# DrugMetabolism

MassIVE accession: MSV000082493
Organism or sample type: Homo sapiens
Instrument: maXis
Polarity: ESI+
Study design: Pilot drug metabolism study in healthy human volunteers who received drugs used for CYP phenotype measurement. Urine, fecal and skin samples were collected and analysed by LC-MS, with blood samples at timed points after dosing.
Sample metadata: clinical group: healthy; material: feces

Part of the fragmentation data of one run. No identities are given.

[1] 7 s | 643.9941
m_z: 83.017 rel: 211
m_z: 246.935 rel: 222
m_z: 295.081 rel: 256
m_z: 332.152 rel: 267
m_z: 333.216 rel: 189
m_z: 399.084 rel: 189
m_z: 402.828 rel: 200
m_z: 484.973 rel: 256
m_z: 540.151 rel: 278
m_z: 572.778 rel: 333
m_z: 576.951 rel: 233
m_z: 577.778 rel: 278
m_z: 600.130 rel: 211
m_z: 602.013 rel: 222
m_z: 605.883 rel: 222
m_z: 630.741 rel: 233
m_z: 641.003 rel: 1000
m_z: 641.506 rel: 222

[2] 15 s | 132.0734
m_z: 86.092 rel: 28
m_z: 87.046 rel: 21
m_z: 88.030 rel: 19
m_z: 90.049 rel: 218
m_z: 114.048 rel: 18
m_z: 114.061 rel: 35
m_z: 114.089 rel: 59
m_z: 115.044 rel: 23
m_z: 132.074 rel: 1000

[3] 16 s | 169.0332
m_z: 98.966 rel: 72
m_z: 99.017 rel: 53
m_z: 109.068 rel: 86
m_z: 147.001 rel: 86
m_z: 150.045 rel: 109
m_z: 152.011 rel: 139
m_z: 152.071 rel: 47
m_z: 169.032 rel: 1000

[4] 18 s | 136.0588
m_z: 85.022 rel: 417
m_z: 110.029 rel: 222
m_z: 119.025 rel: 472
m_z: 119.058 rel: 347
m_z: 136.058 rel: 1000

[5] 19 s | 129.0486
m_z: 84.039 rel: 726
m_z: 85.017 rel: 55
m_z: 111.028 rel: 63
m_z: 113.973 rel: 68
m_z: 126.035 rel: 60
m_z: 126.935 rel: 50
m_z: 129.048 rel: 1000

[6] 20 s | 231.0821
m_z: 124.060 rel: 51
m_z: 142.055 rel: 35
m_z: 152.028 rel: 50
m_z: 166.085 rel: 35
m_z: 176.031 rel: 69
m_z: 181.009 rel: 46
m_z: 184.103 rel: 39
m_z: 186.104 rel: 65
m_z: 187.064 rel: 62
m_z: 189.097 rel: 42
m_z: 198.090 rel: 53
m_z: 201.980 rel: 50
m_z: 213.075 rel: 44
m_z: 213.111 rel: 42
m_z: 213.133 rel: 46
m_z: 217.056 rel: 41
m_z: 229.152 rel: 48
m_z: 231.081 rel: 1000

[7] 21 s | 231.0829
m_z: 87.051 rel: 55
m_z: 99.042 rel: 39
m_z: 120.061 rel: 45
m_z: 138.021 rel: 63
m_z: 158.073 rel: 45
m_z: 169.006 rel: 31
m_z: 171.975 rel: 39
m_z: 173.089 rel: 39
m_z: 175.118 rel: 49
m_z: 183.971 rel: 39
m_z: 187.128 rel: 51
m_z: 202.084 rel: 49
m_z: 211.962 rel: 31
m_z: 212.075 rel: 33
m_z: 219.018 rel: 45
m_z: 231.084 rel: 1000

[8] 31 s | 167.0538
m_z: 84.954 rel: 113
m_z: 124.048 rel: 166
m_z: 125.984 rel: 162
m_z: 134.988 rel: 48
m_z: 148.079 rel: 46
m_z: 150.025 rel: 53
m_z: 151.071 rel: 31
m_z: 157.030 rel: 37
m_z: 167.053 rel: 1000

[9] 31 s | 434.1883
m_z: 127.090 rel: 67
m_z: 169.096 rel: 46
m_z: 174.050 rel: 41
m_z: 183.105 rel: 48
m_z: 231.120 rel: 63
m_z: 232.086 rel: 37
m_z: 272.121 rel: 44
m_z: 297.967 rel: 41
m_z: 323.153 rel: 76
m_z: 326.216 rel: 44
m_z: 329.190 rel: 37
m_z: 335.130 rel: 41
m_z: 346.089 rel: 43
m_z: 371.996 rel: 48
m_z: 375.181 rel: 48
m_z: 386.193 rel: 39
m_z: 432.184 rel: 44
m_z: 434.189 rel: 1000

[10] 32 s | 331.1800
m_z: 129.099 rel: 45
m_z: 131.077 rel: 86
m_z: 149.057 rel: 1000
m_z: 150.062 rel: 102
m_z: 153.070 rel: 83
m_z: 159.074 rel: 163
m_z: 178.091 rel: 36
m_z: 197.122 rel: 33
m_z: 228.127 rel: 42
m_z: 233.038 rel: 44
m_z: 249.000 rel: 39
m_z: 252.029 rel: 34
m_z: 303.011 rel: 42
m_z: 313.139 rel: 34
m_z: 314.024 rel: 34
m_z: 320.107 rel: 32
m_z: 329.087 rel: 37
m_z: 331.182 rel: 62

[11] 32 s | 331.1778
m_z: 103.055 rel: 43
m_z: 131.080 rel: 173
m_z: 149.057 rel: 1000
m_z: 150.058 rel: 47
m_z: 157.981 rel: 50
m_z: 159.023 rel: 38
m_z: 159.070 rel: 50
m_z: 167.083 rel: 38
m_z: 168.070 rel: 38
m_z: 195.062 rel: 54
m_z: 196.101 rel: 40
m_z: 232.029 rel: 64
m_z: 237.061 rel: 49
m_z: 261.154 rel: 42
m_z: 262.058 rel: 55
m_z: 290.905 rel: 45
m_z: 320.128 rel: 52
m_z: 329.087 rel: 177

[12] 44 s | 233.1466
m_z: 105.027 rel: 549
m_z: 112.985 rel: 333
m_z: 125.093 rel: 304
m_z: 132.098 rel: 392
m_z: 142.117 rel: 157
m_z: 145.032 rel: 196
m_z: 149.010 rel: 216
m_z: 156.978 rel: 265
m_z: 175.103 rel: 196
m_z: 199.211 rel: 470
m_z: 209.988 rel: 196
m_z: 214.918 rel: 255
m_z: 215.088 rel: 216
m_z: 215.149 rel: 353
m_z: 217.944 rel: 226
m_z: 228.973 rel: 373
m_z: 233.146 rel: 1000

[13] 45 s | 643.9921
m_z: 318.884 rel: 564
m_z: 319.989 rel: 770
m_z: 326.064 rel: 1000
m_z: 347.679 rel: 847
m_z: 360.138 rel: 564
m_z: 412.134 rel: 564
m_z: 413.103 rel: 667
m_z: 420.512 rel: 744
m_z: 439.135 rel: 667
m_z: 475.126 rel: 821
m_z: 484.699 rel: 770
m_z: 518.084 rel: 872
m_z: 529.173 rel: 667
m_z: 547.457 rel: 949
m_z: 547.929 rel: 821
m_z: 583.907 rel: 564
m_z: 623.003 rel: 641
m_z: 641.034 rel: 821

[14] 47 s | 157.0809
m_z: 113.049 rel: 64
m_z: 114.967 rel: 64
m_z: 115.975 rel: 103
m_z: 116.972 rel: 187
m_z: 124.999 rel: 117
m_z: 133.012 rel: 59
m_z: 133.976 rel: 50
m_z: 138.997 rel: 111
m_z: 139.107 rel: 47
m_z: 142.985 rel: 153
m_z: 143.026 rel: 72
m_z: 155.045 rel: 106
m_z: 157.079 rel: 1000

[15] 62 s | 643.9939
m_z: 227.021 rel: 571
m_z: 251.091 rel: 592
m_z: 309.995 rel: 551
m_z: 337.107 rel: 1000
m_z: 366.025 rel: 531
m_z: 418.994 rel: 551
m_z: 422.937 rel: 633
m_z: 439.885 rel: 510
m_z: 498.405 rel: 429
m_z: 535.856 rel: 714
m_z: 536.802 rel: 674
m_z: 542.802 rel: 429
m_z: 545.849 rel: 571
m_z: 602.015 rel: 776
m_z: 602.781 rel: 490
m_z: 622.035 rel: 919
m_z: 640.518 rel: 449
m_z: 641.010 rel: 694

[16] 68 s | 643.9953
m_z: 204.215 rel: 650
m_z: 234.925 rel: 400
m_z: 252.068 rel: 550
m_z: 303.183 rel: 475
m_z: 337.108 rel: 925
m_z: 352.875 rel: 450
m_z: 369.913 rel: 400
m_z: 483.514 rel: 550
m_z: 484.888 rel: 400
m_z: 502.121 rel: 725
m_z: 536.813 rel: 700
m_z: 547.037 rel: 675
m_z: 568.538 rel: 1000
m_z: 571.019 rel: 625
m_z: 595.830 rel: 425
m_z: 641.021 rel: 650
m_z: 641.303 rel: 500
m_z: 642.042 rel: 700

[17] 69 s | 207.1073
m_z: 99.045 rel: 45
m_z: 105.029 rel: 96
m_z: 133.100 rel: 80
m_z: 156.034 rel: 88
m_z: 184.995 rel: 53
m_z: 187.927 rel: 74
m_z: 202.972 rel: 66
m_z: 207.108 rel: 1000

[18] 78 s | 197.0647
m_z: 109.061 rel: 88
m_z: 113.962 rel: 75
m_z: 115.050 rel: 55
m_z: 140.043 rel: 152
m_z: 151.117 rel: 94
m_z: 174.988 rel: 64
m_z: 176.009 rel: 64
m_z: 181.040 rel: 72
m_z: 186.050 rel: 69
m_z: 188.929 rel: 58
m_z: 191.039 rel: 66
m_z: 192.982 rel: 50
m_z: 197.062 rel: 1000

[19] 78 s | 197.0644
m_z: 105.030 rel: 130
m_z: 140.043 rel: 168
m_z: 141.041 rel: 69
m_z: 144.982 rel: 40
m_z: 156.959 rel: 50
m_z: 162.936 rel: 43
m_z: 179.115 rel: 52
m_z: 197.068 rel: 1000

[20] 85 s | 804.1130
m_z: 134.052 rel: 39
m_z: 183.098 rel: 1000
m_z: 184.099 rel: 193
m_z: 357.028 rel: 38
m_z: 399.169 rel: 63
m_z: 406.930 rel: 32
m_z: 438.433 rel: 51
m_z: 554.478 rel: 55
m_z: 614.866 rel: 38
m_z: 623.786 rel: 34
m_z: 644.013 rel: 118
m_z: 645.027 rel: 51
m_z: 650.839 rel: 46
m_z: 685.336 rel: 39
m_z: 690.820 rel: 41
m_z: 702.143 rel: 50
m_z: 761.843 rel: 36
m_z: 766.995 rel: 38

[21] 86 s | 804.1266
m_z: 183.096 rel: 1000
m_z: 184.099 rel: 189
m_z: 191.022 rel: 45
m_z: 334.971 rel: 38
m_z: 381.130 rel: 36
m_z: 401.892 rel: 40
m_z: 446.041 rel: 45
m_z: 493.384 rel: 45
m_z: 494.516 rel: 43
m_z: 570.489 rel: 58
m_z: 572.829 rel: 45
m_z: 586.911 rel: 47
m_z: 602.030 rel: 36
m_z: 644.015 rel: 137
m_z: 645.010 rel: 88
m_z: 658.649 rel: 47
m_z: 767.934 rel: 45

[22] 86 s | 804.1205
m_z: 183.098 rel: 1000
m_z: 184.102 rel: 219
m_z: 239.075 rel: 26
m_z: 337.108 rel: 27
m_z: 339.108 rel: 27
m_z: 442.025 rel: 34
m_z: 475.422 rel: 30
m_z: 487.999 rel: 27
m_z: 549.201 rel: 44
m_z: 633.807 rel: 27
m_z: 644.007 rel: 195
m_z: 644.993 rel: 27
m_z: 653.050 rel: 27
m_z: 678.768 rel: 30
m_z: 689.986 rel: 40
m_z: 702.969 rel: 27
m_z: 723.458 rel: 31
m_z: 772.919 rel: 26

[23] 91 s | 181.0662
m_z: 90.956 rel: 37
m_z: 107.946 rel: 58
m_z: 124.039 rel: 134
m_z: 134.938 rel: 43
m_z: 135.052 rel: 220
m_z: 139.963 rel: 41
m_z: 141.942 rel: 47
m_z: 141.955 rel: 82
m_z: 142.053 rel: 41
m_z: 157.966 rel: 56
m_z: 159.965 rel: 127
m_z: 163.046 rel: 69
m_z: 166.050 rel: 56
m_z: 169.005 rel: 34
m_z: 171.084 rel: 63
m_z: 172.106 rel: 56
m_z: 177.977 rel: 45
m_z: 181.069 rel: 1000

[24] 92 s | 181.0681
m_z: 106.024 rel: 45
m_z: 124.040 rel: 87
m_z: 135.032 rel: 82
m_z: 135.051 rel: 338
m_z: 139.957 rel: 45
m_z: 141.956 rel: 140
m_z: 157.970 rel: 58
m_z: 159.970 rel: 135
m_z: 172.056 rel: 74
m_z: 181.069 rel: 1000

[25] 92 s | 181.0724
m_z: 84.951 rel: 35
m_z: 113.958 rel: 43
m_z: 116.072 rel: 34
m_z: 124.048 rel: 93
m_z: 124.989 rel: 38
m_z: 130.941 rel: 35
m_z: 135.050 rel: 126
m_z: 141.954 rel: 170
m_z: 152.964 rel: 27
m_z: 157.970 rel: 102
m_z: 159.067 rel: 48
m_z: 159.968 rel: 160
m_z: 169.035 rel: 42
m_z: 181.069 rel: 1000

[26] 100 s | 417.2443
m_z: 87.096 rel: 95
m_z: 175.114 rel: 121
m_z: 202.195 rel: 79
m_z: 235.057 rel: 89
m_z: 236.190 rel: 115
m_z: 240.014 rel: 85
m_z: 241.064 rel: 95
m_z: 271.177 rel: 193
m_z: 276.146 rel: 157
m_z: 294.040 rel: 75
m_z: 315.844 rel: 98
m_z: 327.005 rel: 92
m_z: 356.326 rel: 92
m_z: 384.858 rel: 85
m_z: 387.191 rel: 89
m_z: 399.037 rel: 82
m_z: 400.939 rel: 105
m_z: 417.244 rel: 1000

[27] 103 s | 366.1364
m_z: 105.026 rel: 471
m_z: 192.064 rel: 500
m_z: 194.046 rel: 588
m_z: 237.012 rel: 500
m_z: 243.097 rel: 706
m_z: 259.102 rel: 736
m_z: 291.928 rel: 559
m_z: 304.912 rel: 588
m_z: 319.012 rel: 647
m_z: 320.008 rel: 1000
m_z: 323.260 rel: 471
m_z: 327.158 rel: 529
m_z: 328.937 rel: 706
m_z: 341.660 rel: 647
m_z: 350.156 rel: 971

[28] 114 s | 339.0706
m_z: 163.036 rel: 380
m_z: 164.040 rel: 83
m_z: 337.103 rel: 1000
m_z: 339.067 rel: 64

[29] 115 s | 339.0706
m_z: 163.035 rel: 311
m_z: 164.039 rel: 21
m_z: 337.104 rel: 1000

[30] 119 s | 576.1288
m_z: 174.018 rel: 123
m_z: 180.061 rel: 105
m_z: 214.158 rel: 74
m_z: 218.010 rel: 161
m_z: 236.020 rel: 141
m_z: 254.031 rel: 228
m_z: 261.107 rel: 138
m_z: 327.128 rel: 98
m_z: 337.113 rel: 107
m_z: 345.108 rel: 65
m_z: 353.080 rel: 109
m_z: 365.137 rel: 324
m_z: 393.652 rel: 71
m_z: 397.075 rel: 397
m_z: 398.069 rel: 116
m_z: 415.082 rel: 1000
m_z: 416.084 rel: 181
m_z: 531.292 rel: 69
